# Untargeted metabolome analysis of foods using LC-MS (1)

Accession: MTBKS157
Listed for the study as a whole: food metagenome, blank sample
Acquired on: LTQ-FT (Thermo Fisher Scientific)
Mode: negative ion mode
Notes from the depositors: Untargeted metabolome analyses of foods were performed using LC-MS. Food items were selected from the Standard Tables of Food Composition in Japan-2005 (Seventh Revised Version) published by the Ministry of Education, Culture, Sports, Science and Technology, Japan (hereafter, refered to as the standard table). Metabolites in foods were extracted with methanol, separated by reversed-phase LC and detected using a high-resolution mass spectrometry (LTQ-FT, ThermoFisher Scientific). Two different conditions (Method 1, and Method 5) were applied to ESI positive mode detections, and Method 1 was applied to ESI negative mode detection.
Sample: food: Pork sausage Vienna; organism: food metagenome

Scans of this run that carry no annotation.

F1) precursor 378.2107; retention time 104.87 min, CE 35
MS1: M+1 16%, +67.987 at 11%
MAJOR:
334.2908

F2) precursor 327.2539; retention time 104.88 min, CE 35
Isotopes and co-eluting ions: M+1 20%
MAJOR:
255.2672, 256.2792
MINOR:
158.8505, 257.0752, 269.1999, 282.3271, 291.1604, 309.3483, 310.2875, 312.7253

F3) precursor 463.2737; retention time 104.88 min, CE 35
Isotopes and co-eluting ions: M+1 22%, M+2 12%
MAJOR:
445.3553, 447.3490, 448.3546
MINOR:
208.9741, 209.9924, 394.4304, 395.3369, 401.3404, 419.3954, 443.2829

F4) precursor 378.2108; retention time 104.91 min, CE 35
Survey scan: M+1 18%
MAJOR:
334.2736

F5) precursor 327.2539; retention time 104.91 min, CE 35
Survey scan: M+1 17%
MAJOR:
255.2838, 256.3065
MINOR:
262.3163, 283.8687, 285.2591, 309.3149, 310.2414

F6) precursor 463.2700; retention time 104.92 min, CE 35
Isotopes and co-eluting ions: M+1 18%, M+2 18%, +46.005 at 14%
MAJOR:
445.3578, 446.5305, 447.3716, 448.3280
MINOR:
208.9310, 210.1057, 371.3378, 395.3992, 401.4616, 419.4997

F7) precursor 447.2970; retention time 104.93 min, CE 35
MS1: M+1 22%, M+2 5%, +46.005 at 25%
MAJOR:
389.3285
MINOR:
225.0884, 379.1812, 387.4000, 403.4865, 405.3486, 417.3402, 429.4079, 431.4092

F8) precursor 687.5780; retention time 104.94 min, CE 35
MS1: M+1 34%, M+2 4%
MAJOR:
641.6711
MINOR:
668.8199

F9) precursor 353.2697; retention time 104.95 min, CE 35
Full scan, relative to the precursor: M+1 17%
MAJOR:
281.3320, 335.3099
MINOR:
259.2252, 285.2221, 309.3733, 325.2838, 337.2900

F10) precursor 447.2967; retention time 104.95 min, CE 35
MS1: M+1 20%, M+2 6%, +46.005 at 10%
MAJOR:
389.3067
MINOR:
379.2381, 385.3522, 403.4238, 405.4204, 417.4084, 428.8254, 429.5238, 431.4951

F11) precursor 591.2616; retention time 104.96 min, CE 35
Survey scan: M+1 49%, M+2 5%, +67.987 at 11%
MAJOR:
515.3195, 559.2596
MINOR:
530.3932, 531.5220, 546.4958, 547.5761, 572.6805, 573.4809

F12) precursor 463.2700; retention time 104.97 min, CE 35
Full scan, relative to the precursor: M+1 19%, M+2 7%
MAJOR:
445.3965, 446.5469, 447.3870, 448.3636
MINOR:
208.9688, 210.0276, 395.3606, 401.3515, 431.4888

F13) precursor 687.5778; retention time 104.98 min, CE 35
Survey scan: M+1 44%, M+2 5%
MAJOR:
641.6829

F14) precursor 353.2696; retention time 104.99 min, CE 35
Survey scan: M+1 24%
MAJOR:
281.2581
MINOR:
259.2929, 309.2469, 335.3206, 337.3962

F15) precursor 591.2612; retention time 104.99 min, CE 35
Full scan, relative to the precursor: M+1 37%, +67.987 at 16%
MAJOR:
515.3451, 559.1788
MINOR:
530.4385, 547.4122, 572.7052, 573.5187

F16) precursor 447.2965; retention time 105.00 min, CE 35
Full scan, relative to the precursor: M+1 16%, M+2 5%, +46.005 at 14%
MAJOR:
389.3451
MINOR:
387.3933, 403.4715, 405.2505, 417.3584, 428.7586, 429.4392

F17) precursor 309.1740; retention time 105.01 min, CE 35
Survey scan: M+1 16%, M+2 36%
MAJOR:
96.8951, 291.2161
MINOR:
94.9069, 122.9783, 162.0655, 166.8955, 195.8574, 211.2321, 225.0942, 235.1183, 247.1743, 263.1560, 265.2144, 279.0825

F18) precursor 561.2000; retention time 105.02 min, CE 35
MAJOR:
517.1734, 533.4146, 543.2383
MINOR:
477.2908, 483.2496

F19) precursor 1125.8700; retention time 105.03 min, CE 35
MAJOR:
401.5419, 664.1875

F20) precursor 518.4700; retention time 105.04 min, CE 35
MAJOR:
456.0579, 475.4781, 501.5173
MINOR:
265.1243, 362.2413, 446.8951, 455.1832, 464.9630, 472.2635, 491.1801, 500.2693, 503.4457, 511.1843

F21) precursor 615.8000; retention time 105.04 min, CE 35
MAJOR:
281.2199, 571.3485, 581.5378, 597.6678
MINOR:
455.6946, 498.0235, 569.8169

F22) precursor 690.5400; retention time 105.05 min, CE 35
MAJOR:
550.7886, 558.3317, 602.1735, 625.8946, 644.0538, 654.6784
MINOR:
583.9880, 645.2331

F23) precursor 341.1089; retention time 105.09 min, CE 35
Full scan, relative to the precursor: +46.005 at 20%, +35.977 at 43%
MAJOR:
142.9877, 160.9410, 179.0062
MINOR:
100.9024, 113.0140, 118.8863, 250.8584, 272.8585, 280.9420, 294.7309, 296.7793, 297.8509, 310.9169, 323.0385

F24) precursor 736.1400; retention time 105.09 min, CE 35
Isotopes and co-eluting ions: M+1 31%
MAJOR:
454.2150, 574.0728, 676.2239
MINOR:
334.1378, 394.0839, 395.2670, 412.1838, 508.2623, 514.0381, 556.0764, 616.1613, 690.4247, 712.5515, 718.5035

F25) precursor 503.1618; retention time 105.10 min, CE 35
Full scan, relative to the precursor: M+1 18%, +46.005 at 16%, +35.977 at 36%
MAJOR:
160.9231, 178.9395, 221.1360, 323.1138, 456.9374, 459.1664
MINOR:
341.0788, 395.6847, 442.8699, 445.1439, 472.8544, 473.8130, 484.6916, 493.6620

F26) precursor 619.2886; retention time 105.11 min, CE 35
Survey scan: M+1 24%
MAJOR:
303.2797, 315.1168, 439.3005, 512.7681, 545.0854, 559.0992, 560.0139, 572.8610, 573.9916, 574.9759, 580.8224, 588.7044, 600.7340, 601.8554

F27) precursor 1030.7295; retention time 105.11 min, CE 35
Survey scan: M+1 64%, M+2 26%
MAJOR:
735.6356, 856.2567, 865.5331, 884.1030, 888.7830, 894.2397, 897.3470, 941.4795, 946.6212, 983.2861, 992.6091, 994.2808, 1007.4081, 1010.8279

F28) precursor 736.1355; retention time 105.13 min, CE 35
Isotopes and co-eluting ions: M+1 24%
MAJOR:
454.1196, 574.2150, 676.1713
MINOR:
274.0368, 334.0309, 394.0957, 395.1043, 508.0981, 538.1693, 556.1549, 616.2028, 646.1557, 689.7578, 718.0541

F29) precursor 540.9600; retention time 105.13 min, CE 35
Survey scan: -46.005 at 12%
MAJOR:
389.0195, 420.9341, 467.1032, 480.7429, 494.9149, 497.0363
MINOR:
435.0159, 448.9536, 496.1302, 503.1517, 504.2387, 510.7082, 522.3204, 523.0441

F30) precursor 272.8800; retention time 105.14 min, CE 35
MAJOR:
228.8580

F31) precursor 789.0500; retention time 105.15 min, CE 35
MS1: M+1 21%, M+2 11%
MAJOR:
508.9747, 671.0333
MINOR:
389.1638, 521.1032, 551.0900, 566.6918, 579.0445, 610.9708, 626.9557, 669.1776, 727.5458, 730.7398, 742.7332, 744.6904

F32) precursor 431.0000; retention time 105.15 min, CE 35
MAJOR:
148.8621, 208.9588, 251.0355, 268.9715, 275.0245, 311.0256, 371.1096, 386.8332, 395.1266
MINOR:
208.0504, 268.0315, 334.8351, 341.1393, 385.0035

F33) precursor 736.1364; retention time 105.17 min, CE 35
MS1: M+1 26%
MAJOR:
454.0983, 574.1558, 676.2466
MINOR:
274.0554, 334.1390, 394.1400, 395.0961, 412.2104, 508.1728, 514.0295, 556.2037, 616.1989, 675.6361, 692.1475

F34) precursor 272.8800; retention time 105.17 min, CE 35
MAJOR:
228.9210

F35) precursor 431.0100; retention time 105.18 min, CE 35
MAJOR:
148.8437, 208.8856, 250.9865, 268.9873, 311.0483, 371.0273, 386.9461, 395.1021
MINOR:
268.0678, 275.0020, 372.8268, 384.9334, 386.1549, 394.0515

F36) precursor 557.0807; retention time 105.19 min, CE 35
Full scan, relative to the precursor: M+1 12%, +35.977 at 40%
MAJOR:
335.0547, 377.1199, 437.1531, 496.2884, 497.1622, 510.8221, 512.8624, 526.9561, 538.7923
MINOR:
395.1018, 466.9934, 511.8759, 528.0589, 547.4647

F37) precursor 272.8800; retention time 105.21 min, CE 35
MAJOR:
228.8806

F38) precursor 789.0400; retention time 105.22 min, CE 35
MAJOR:
509.0510, 611.0700, 671.0997, 728.9677
MINOR:
551.0229, 566.7607, 668.9522, 712.5629, 715.6008, 741.5237, 742.9750, 743.8802, 744.6521, 770.6840

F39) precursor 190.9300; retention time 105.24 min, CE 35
MAJOR:
146.8880

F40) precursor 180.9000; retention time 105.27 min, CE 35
MAJOR:
136.8633

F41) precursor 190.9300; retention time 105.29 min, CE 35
MAJOR:
146.8116

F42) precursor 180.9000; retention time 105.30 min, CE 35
MAJOR:
136.8801

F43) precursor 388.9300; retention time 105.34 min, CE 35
MAJOR:
244.8574, 268.8981, 271.0148, 272.9861, 282.9719, 296.8853, 298.9690, 329.0188, 330.8723, 341.0558, 344.3036, 344.9516, 371.1006
MINOR:
358.7101

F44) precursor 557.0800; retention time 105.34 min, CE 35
MAJOR:
334.1927, 335.1749, 377.1204, 437.1320, 496.0811, 497.0563, 510.9898, 512.7720, 513.7491, 527.1652, 529.7650, 538.8672, 547.5316
MINOR:
548.2646

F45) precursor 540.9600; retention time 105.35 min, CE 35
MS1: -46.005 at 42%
MAJOR:
388.8738, 420.9153, 467.0594, 480.9728, 494.9385, 496.9467, 511.0002, 522.7166
MINOR:
448.9342, 451.8056, 494.1901, 497.8953, 518.4334, 531.3937

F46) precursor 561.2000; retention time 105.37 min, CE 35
MAJOR:
470.6646, 473.9583, 486.7659, 502.9608, 507.6033, 514.8892, 516.1141, 516.7794, 517.7581, 530.5411, 531.9454, 537.5152, 538.7211, 542.8089

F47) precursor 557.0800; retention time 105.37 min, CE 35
MAJOR:
335.1256, 394.9858, 436.3726, 437.0499, 496.1155, 497.1600, 498.8226, 510.7734, 512.8251, 513.8364, 527.1660, 528.0484, 538.8710
MINOR:
377.2018

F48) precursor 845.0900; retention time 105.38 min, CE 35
MAJOR:
695.2393, 755.6688, 770.0927, 772.3686, 784.1652, 784.9071, 786.4929, 798.4963, 800.2819, 801.4968, 815.9093, 817.3351, 821.7706, 826.6703

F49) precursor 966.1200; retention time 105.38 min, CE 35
MAJOR:
849.5880, 860.0311, 892.3316, 895.5934, 904.0505, 907.6982, 913.5306, 919.6447, 921.4175, 926.5124, 927.6755, 934.4193, 942.4794, 947.4910

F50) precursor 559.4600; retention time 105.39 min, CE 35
MAJOR:
512.8438, 513.8512, 514.9686, 515.8790, 527.6534, 528.9196, 529.7504, 532.8259, 540.8641, 541.7690, 550.3282
MINOR:
439.1242, 499.6111, 546.3591

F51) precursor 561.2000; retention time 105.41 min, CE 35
MAJOR:
514.7682, 515.8738, 516.7916, 517.7532, 522.6253, 528.6326, 530.5126, 532.2804, 533.9020, 542.8440, 543.8519, 545.5700, 547.5112, 552.1784

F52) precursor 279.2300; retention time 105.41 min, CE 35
MAJOR:
190.8097, 234.9128, 235.8705, 261.0836
MINOR:
151.0804, 159.0044, 220.8667, 221.8304, 232.9499, 233.9187, 247.8703, 249.1032, 251.8848, 261.8809

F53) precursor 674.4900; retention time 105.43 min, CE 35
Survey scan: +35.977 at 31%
MAJOR:
606.7196, 627.7508, 628.6637, 629.6609, 630.7643, 643.5327, 644.9595, 645.5807, 646.4787, 647.5275, 651.6501, 655.8318, 656.5704, 665.1490

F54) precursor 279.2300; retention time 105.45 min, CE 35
MAJOR:
234.9096, 261.0535
MINOR:
158.7974, 189.8157, 194.1709, 204.8598, 222.9249, 232.8557, 235.8418, 246.8484, 250.8409, 251.7754, 259.0304, 261.7832

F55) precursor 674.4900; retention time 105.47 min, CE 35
MAJOR:
584.6199, 600.1237, 601.8657, 617.0217, 627.7016, 628.8736, 629.7127, 630.7556, 636.0946, 645.0027, 651.2897, 653.2770, 655.7888, 656.7504

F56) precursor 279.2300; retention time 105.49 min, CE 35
MAJOR:
190.8997, 234.9139, 251.8513, 260.9526
MINOR:
159.0114, 184.0131, 189.1820, 207.0561, 222.9542, 233.2583, 236.0530, 247.8697, 249.1578, 250.9224

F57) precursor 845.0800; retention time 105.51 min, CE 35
MAJOR:
711.9742, 758.4661, 760.7325, 764.0506, 772.1255, 781.1713, 783.3587, 786.7336, 798.5411, 800.6326, 817.3219, 822.4534, 825.4066, 826.6865

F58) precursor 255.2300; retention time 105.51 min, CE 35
MAJOR:
183.8161, 199.8163, 210.9969, 212.0419, 236.8931, 237.8183
MINOR:
144.9010, 155.0438, 156.1332, 182.9532, 214.0225, 214.9457, 225.0707, 228.0268

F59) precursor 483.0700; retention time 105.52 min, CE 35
MAJOR:
336.8351, 393.9551, 409.0503, 438.8540, 439.6851, 453.0002, 453.8311, 455.4667, 464.6527, 473.8798
MINOR:
447.0565, 460.4544, 465.6743, 469.4696

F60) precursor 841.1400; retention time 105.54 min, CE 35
MAJOR:
712.7458, 735.8394, 751.4376, 760.3970, 766.2302, 766.9799, 769.2161, 770.6817, 778.6153, 794.5589, 796.5425, 801.6743, 809.2313, 814.4114

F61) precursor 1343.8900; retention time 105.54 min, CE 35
MAJOR:
1325.0704

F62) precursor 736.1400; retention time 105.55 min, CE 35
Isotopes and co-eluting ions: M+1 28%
MAJOR:
454.1049, 616.2277, 676.2740, 689.7311, 691.7402, 712.9045
MINOR:
394.0336, 645.9762, 662.7585, 674.6647, 692.5936, 706.6180, 714.0792, 717.6553

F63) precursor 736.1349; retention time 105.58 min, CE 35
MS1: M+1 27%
MAJOR:
454.1101, 556.0289, 616.1349, 661.2524, 675.9108, 689.7564, 690.9378, 706.6334, 708.8860, 717.6567
MINOR:
630.1055, 648.0308, 653.6055, 699.3948

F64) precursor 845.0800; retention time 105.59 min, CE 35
MAJOR:
726.7875, 738.8201, 770.3687, 774.9150, 782.5225, 784.6676, 793.3170, 798.6402, 800.6031, 801.6635, 806.4794, 815.7144, 817.6395, 826.6006

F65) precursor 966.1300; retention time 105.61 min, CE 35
MAJOR:
831.4933, 855.7033, 861.5998, 867.7610, 875.4057, 920.5314, 921.2763, 923.4218, 924.4995, 927.1843, 943.1055, 947.4720, 948.7514, 951.5523

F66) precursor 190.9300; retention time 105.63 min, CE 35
MAJOR:
146.9044

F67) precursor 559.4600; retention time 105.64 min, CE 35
MAJOR:
488.7879, 497.9707, 509.6057, 514.0048, 514.8801, 515.9014, 516.5939, 528.5054, 529.8776, 536.5452, 537.2802, 540.7014, 541.6473, 550.1558

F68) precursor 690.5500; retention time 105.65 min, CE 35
MAJOR:
601.3616, 616.7470, 631.7963, 643.9013, 644.6010, 645.3738, 646.6198, 653.2946, 655.5735, 660.7234, 668.0072, 671.7971, 672.4100, 681.4376

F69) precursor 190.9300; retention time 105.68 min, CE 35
MAJOR:
146.8280

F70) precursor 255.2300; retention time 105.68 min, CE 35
MAJOR:
184.0038, 200.0458, 211.0792, 214.0141, 216.8601, 224.9205, 227.8273, 237.1460, 238.1871, 240.0099
MINOR:
152.9697, 182.9820, 209.0657, 227.0303

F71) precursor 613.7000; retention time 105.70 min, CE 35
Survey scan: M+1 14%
MAJOR:
485.8954, 523.8036, 555.1164, 555.8681, 566.9994, 567.8126, 569.1266, 569.7605, 570.9683, 578.0933, 583.8351, 591.4288, 595.8237, 604.5955

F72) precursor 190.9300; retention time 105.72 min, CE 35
MAJOR:
146.8977

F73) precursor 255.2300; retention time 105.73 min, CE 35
MAJOR:
182.8952, 183.9414, 194.0027, 198.8864, 199.8365, 210.8736, 211.9428, 212.9747, 227.9508, 237.7880, 244.9615
MINOR:
151.0390, 223.9729, 228.9298

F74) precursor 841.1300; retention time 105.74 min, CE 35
MAJOR:
685.4788, 752.4988, 765.8968, 766.9659, 782.7035, 785.1726, 787.1666, 794.4069, 796.2474, 809.5860, 811.2181, 813.8497, 822.1171, 823.4203

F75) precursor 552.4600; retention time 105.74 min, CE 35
MAJOR:
463.3150, 467.0421, 507.6143, 508.7632, 529.1317, 534.8278, 538.3141, 543.4356, 544.5309
MINOR:
440.0194, 503.8618, 531.6234, 533.8433, 547.7191

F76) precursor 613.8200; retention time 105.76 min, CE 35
MAJOR:
567.9310, 569.8943, 571.3790, 583.3151, 592.4554, 595.5368, 605.0017
MINOR:
495.0187, 518.2512, 523.7618, 539.8508, 541.2275, 552.6098, 570.5909

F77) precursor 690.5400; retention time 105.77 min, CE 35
MAJOR:
600.0128, 602.3578, 616.7964, 619.8063, 623.4706, 632.9960, 643.6813, 644.7341, 646.6255, 647.5427, 654.8084, 659.2895, 672.7752, 676.5591

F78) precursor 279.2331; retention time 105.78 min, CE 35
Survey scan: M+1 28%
MAJOR:
234.0555, 235.8994, 236.9447, 247.8421, 248.9763, 262.0378, 262.8624
MINOR:
209.0141, 212.0005, 222.9212, 224.8934, 228.1790, 237.9840, 265.8796

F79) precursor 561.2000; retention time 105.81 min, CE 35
MAJOR:
497.5470, 499.8010, 515.7358, 516.6243, 517.7980, 521.9758, 530.6693, 531.9747, 538.0309, 539.0810, 539.9515, 542.9830, 543.8445, 552.4005

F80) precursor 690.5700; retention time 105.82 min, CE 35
MAJOR:
602.8885, 614.3939, 616.6417, 627.0541, 637.2441, 643.4805, 644.7675, 646.1188, 652.4837, 669.2639, 671.9221, 672.8062, 675.5655, 676.3535

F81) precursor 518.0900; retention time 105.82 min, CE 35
MAJOR:
443.9483, 447.0786, 459.1346, 459.9490, 473.6970, 474.7285, 487.1069, 489.5622, 494.8827, 496.1973, 499.8723, 500.7288, 505.0134, 508.9569

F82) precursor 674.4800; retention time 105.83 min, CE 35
MAJOR:
593.8950, 598.8373, 599.6756, 617.6245, 618.9070, 627.6970, 628.5880, 630.0058, 630.8630, 635.8201, 646.7828, 651.0334, 653.1475, 656.0293

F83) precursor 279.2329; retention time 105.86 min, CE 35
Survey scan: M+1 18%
MAJOR:
234.8483, 259.2176, 261.2530
MINOR:
179.9195, 190.8643, 206.8104, 209.9872, 217.8030, 237.9028, 247.8231, 248.8124, 251.7874, 252.8573, 264.9296

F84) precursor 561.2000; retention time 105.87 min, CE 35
MAJOR:
472.8396, 475.7227, 481.4174, 504.3929, 509.0383, 515.8310, 516.7695, 517.7164, 530.5522, 531.4113, 532.1000, 534.5172, 542.6536, 551.8522

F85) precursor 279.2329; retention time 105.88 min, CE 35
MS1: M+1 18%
MAJOR:
235.9114, 247.8727, 261.9116, 266.1820
MINOR:
171.9579, 179.0217, 194.0057, 205.9328, 237.0115, 238.8195, 248.9038, 251.8174, 252.9743, 266.8129

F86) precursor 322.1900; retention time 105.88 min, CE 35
MAJOR:
188.2411, 222.1946, 237.1227, 248.9568, 277.8023, 278.9783, 292.2073, 294.0468, 303.9064, 306.2767, 307.3550, 313.1121
MINOR:
276.0082, 294.8212

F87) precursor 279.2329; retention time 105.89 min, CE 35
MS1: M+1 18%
MAJOR:
196.1174, 237.0352, 248.9183, 251.7258, 262.9053, 263.8337
MINOR:
191.1639, 223.2536, 223.9523, 234.8046, 238.2042, 238.9522, 239.9044, 241.2286

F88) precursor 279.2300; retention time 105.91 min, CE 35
MAJOR:
234.9178, 261.1014
MINOR:
190.8318, 206.8614, 210.9766, 214.9850, 221.9507, 233.0242, 235.8657, 247.1049, 247.8422, 250.8569, 251.9489, 261.9720

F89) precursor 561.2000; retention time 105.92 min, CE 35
MAJOR:
487.6771, 516.7120, 517.7672, 520.9189, 523.3917, 525.1744, 530.2094, 533.6580, 536.8166, 537.9159, 538.6818, 542.6920, 543.5592, 547.0384

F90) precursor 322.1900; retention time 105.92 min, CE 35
MAJOR:
222.1716, 223.0500, 275.8911, 278.1561, 279.0546, 292.0952, 294.2199, 294.9717, 303.8125, 306.3295, 307.3763
MINOR:
247.8282, 267.1268, 284.2272

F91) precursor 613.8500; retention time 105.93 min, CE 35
MAJOR:
501.7530, 523.7581, 569.0125, 569.8607, 571.0449, 576.4167, 578.1042, 583.9315, 584.6343, 590.3032, 592.1796, 595.7986, 603.5496, 605.0576
